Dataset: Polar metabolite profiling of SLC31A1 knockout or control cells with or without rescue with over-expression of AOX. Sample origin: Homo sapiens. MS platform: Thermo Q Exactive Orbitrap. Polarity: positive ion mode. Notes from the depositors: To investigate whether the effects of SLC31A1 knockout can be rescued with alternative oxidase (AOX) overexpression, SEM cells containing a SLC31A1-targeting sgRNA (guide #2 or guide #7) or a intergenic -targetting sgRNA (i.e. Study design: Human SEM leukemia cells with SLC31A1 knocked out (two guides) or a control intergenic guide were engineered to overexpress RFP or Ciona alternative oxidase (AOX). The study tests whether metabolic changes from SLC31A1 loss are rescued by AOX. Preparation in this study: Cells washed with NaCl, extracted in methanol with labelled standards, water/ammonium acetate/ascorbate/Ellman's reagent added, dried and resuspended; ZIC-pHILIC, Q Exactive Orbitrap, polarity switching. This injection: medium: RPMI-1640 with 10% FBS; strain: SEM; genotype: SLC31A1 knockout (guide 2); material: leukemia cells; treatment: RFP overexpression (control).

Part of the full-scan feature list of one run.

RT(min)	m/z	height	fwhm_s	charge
14.12	371.314	3.0e4	344	-
14.15	175.127	2.9e5	25	-
14.15	70.065	2.0e5	23	-
14.15	175.180	1.2e5	18	-
14.15	167.104	1.0e5	23	-
14.15	714.721	7.2e4	12	-
14.15	219.109	4.7e4	20	-
14.15	290.269	3.7e4	229	-
14.15	371.211	3.2e4	12	-
14.15	248.197	3.2e4	23	-
14.15	193.134	3.1e4	323	-
14.17	175.113	2.9e5	8	-
14.17	207.109	1.2e5	23	-
14.17	175.058	1.1e5	23	-
14.17	175.129	1.1e5	23	-
14.17	185.120	7.8e4	20	-
14.17	175.131	5.9e4	28	-
14.17	179.090	5.9e4	22	-
14.17	229.091	4.6e4	23	-
14.17	175.104	4.2e4	17	-
14.17	175.094	4.1e4	6	-
14.17	185.138	3.5e4	23	-
14.17	185.060	3.1e4	23	-
14.20	138.105	9.5e4	15	-
14.20	248.124	7.4e4	102	-
14.20	75.075	5.4e4	22	-
14.20	82.014	3.5e4	329	-
14.20	828.419	3.2e4	20	-
14.22	185.119	8.5e4	26	-
14.22	229.199	4.4e4	416	-
14.25	163.071	1.2e5	90	-
14.30	521.063	6.1e4	14	-
14.33	175.182	7.5e4	31	-
14.33	311.178	5.0e4	304	-
14.35	228.232	3.7e4	294	-
14.35	509.076	3.1e4	26	-
14.43	526.104	8.2e4	39	1
14.46	531.059	5.0e4	37	-
14.53	419.061	3.4e4	12	-
14.56	202.119	1.5e5	51	-
14.56	189.135	9.3e4	23	-
14.56	229.129	8.8e4	43	-
14.56	222.112	3.1e4	359	-
14.59	102.055	3.1e5	255	-
14.66	175.113	4.6e4	14	-
14.69	456.937	7.8e4	20	1
14.72	202.180	4.9e4	420	-
14.74	710.216	4.3e4	31	-
14.79	190.119	1.1e5	45	-
14.79	257.933	5.8e4	20	-
14.87	129.066	1.1e5	99	-
15.00	505.063	5.0e4	14	-
15.08	221.113	1.6e5	43	-
15.13	172.133	1.1e5	425	-
15.16	498.109	5.6e4	28	-
15.41	710.072	4.2e4	16	-
15.52	119.082	6.2e4	53	-
15.52	241.155	4.2e4	384	-
15.54	142.948	6.5e4	197	-
15.54	274.910	3.2e4	25	-
15.57	74.096	3.4e5	37	-
15.75	828.085	3.2e4	17	-
15.96	206.114	1.9e5	30	-
16.01	236.124	1.0e5	31	1
16.04	552.101	3.8e4	20	-
16.09	266.134	5.1e4	40	-
16.17	144.077	4.5e4	54	-
16.24	74.096	2.9e5	33	-
16.27	400.886	5.7e4	166	-
16.32	146.092	2.4e5	47	1
16.32	162.087	1.4e5	45	-
16.40	352.970	3.6e4	115	-
16.40	311.944	3.4e4	129	-
16.40	709.786	3.1e4	26	-
16.42	280.983	5.6e4	117	-
16.42	367.092	3.8e4	87	-
16.42	298.993	3.1e4	103	-
16.45	128.082	3.4e4	73	-
16.45	353.954	3.2e4	96	-
16.53	346.981	4.7e4	117	-
16.61	274.994	7.9e4	151	-
16.63	182.077	1.6e5	261	-
16.63	334.960	3.6e4	96	-
16.68	163.071	1.4e5	31	-
16.68	256.984	3.8e4	120	-
16.74	74.096	2.8e5	25	-
16.76	158.165	1.1e5	108	-
16.81	208.154	6.6e4	475	-
16.81	278.903	4.2e4	140	-
16.81	575.085	3.1e4	26	-
16.84	440.942	3.9e4	33	-
16.89	710.072	3.4e4	48	-
17.00	129.139	2.1e5	118	-
17.00	322.909	5.8e4	162	-
17.02	218.936	3.1e4	129	-
17.05	141.051	4.4e4	201	-
17.07	198.001	5.3e4	126	-
17.18	378.899	5.3e4	117	-
17.18	304.899	3.8e4	123	-
17.18	220.925	3.4e4	196	-
17.20	375.936	9.2e4	135	-
17.23	315.970	8.5e4	72	-
17.23	165.081	6.6e4	27	-
17.23	165.094	5.4e4	33	-
17.23	166.084	4.6e4	34	-
17.23	244.933	4.6e4	142	-
17.25	393.946	8.7e4	86	-
17.25	390.876	3.4e4	59	-
17.28	351.936	1.2e5	115	-
17.28	179.061	5.7e4	90	-
17.31	269.061	3.3e4	30	-
17.33	143.040	1.6e5	160	-
17.33	452.880	9.8e4	97	-
17.33	221.017	7.1e4	174	-
17.33	122.006	4.8e4	166	-
17.33	709.786	3.5e4	17	-
17.36	374.902	2.1e5	75	1
17.36	135.076	1.2e5	34	-
17.36	197.017	1.0e5	146	-
17.36	297.959	9.2e4	103	-
17.36	273.960	5.4e4	70	-
17.36	293.004	4.3e4	118	-
17.36	140.959	4.1e4	89	-
17.36	119.040	4.0e4	70	-
17.38	438.840	6.7e4	51	1
17.38	418.892	4.6e4	56	-
17.38	163.033	3.5e4	205	-
17.41	165.093	4.7e4	28	-
17.44	422.866	4.6e4	45	-
17.44	237.993	3.4e4	36	-
17.44	360.863	3.3e4	27	-
17.44	709.929	3.1e4	23	-
17.44	300.884	3.0e4	44	-
17.46	296.925	1.3e5	36	-
17.46	239.027	5.1e4	112	-
17.46	344.891	3.8e4	47	-
17.49	161.050	1.7e5	107	-
17.49	164.930	9.2e4	45	-
17.49	378.873	6.3e4	23	-
17.49	120.972	4.0e4	67	-
17.49	137.050	3.8e4	64	-
17.51	186.944	1.8e5	28	1
17.51	226.936	1.4e5	11	1
17.51	250.891	1.1e5	23	-
17.51	362.897	6.5e4	11	-
17.51	184.920	5.1e4	34	-
17.51	202.934	4.8e4	12	-
17.51	300.897	4.1e4	11	-
17.51	266.914	3.8e4	42	-
17.51	400.855	3.7e4	11	-
17.51	219.983	3.7e4	45	-
17.54	218.949	6.8e4	19	-
17.54	266.897	4.6e4	12	-
17.54	322.878	3.3e4	8	-
17.57	464.843	7.9e4	8	-
17.57	570.808	4.6e4	8	-
17.57	462.819	3.1e4	9	-
17.59	160.181	4.0e4	61	-
17.62	163.133	6.4e4	216	-
17.67	130.958	4.4e5	5	-
17.67	908.740	3.8e4	6	-
17.67	150.027	3.6e4	405	-
17.72	180.964	2.8e5	46	-
17.72	331.208	6.5e4	7	-
17.74	152.047	2.1e5	494	-
17.74	327.007	1.0e5	527	-
17.77	84.963	2.7e5	7	-
17.77	312.907	8.9e4	12	-
17.77	217.105	7.8e4	6	-
17.79	118.086	3.9e5	193	-
17.79	128.969	3.2e5	21	-
17.79	332.868	1.6e5	26	-
17.79	234.819	1.6e5	15	-
17.79	226.904	1.4e5	12	-
17.79	697.316	1.2e5	7	-
17.79	79.646	1.2e5	12	-
17.79	70.753	1.1e5	23	-
17.82	128.937	3.7e5	15	-
17.82	292.876	3.1e5	22	-
17.82	140.971	3.0e5	53	-
17.82	128.964	2.9e5	29	-
17.82	249.965	2.1e5	29	-
17.82	689.768	1.9e5	26	-
17.82	696.843	1.3e5	9	-
17.82	101.060	1.2e5	51	-
17.82	398.871	9.5e4	35	-
17.84	979.761	4.2e5	23	-
17.84	711.751	3.7e5	15	-
17.84	128.944	3.6e5	25	-
17.84	926.781	3.3e5	12	-
17.84	509.849	3.3e5	22	-
17.84	234.933	3.1e5	29	-
17.84	213.110	2.9e5	26	-
17.84	404.885	2.9e5	28	-
17.84	770.306	2.5e5	31	-
17.84	812.298	2.1e5	26	-
17.84	123.055	1.9e5	9	-
17.84	949.259	1.8e5	20	-
17.84	413.265	1.4e5	32	-
17.84	834.282	1.4e5	16	-
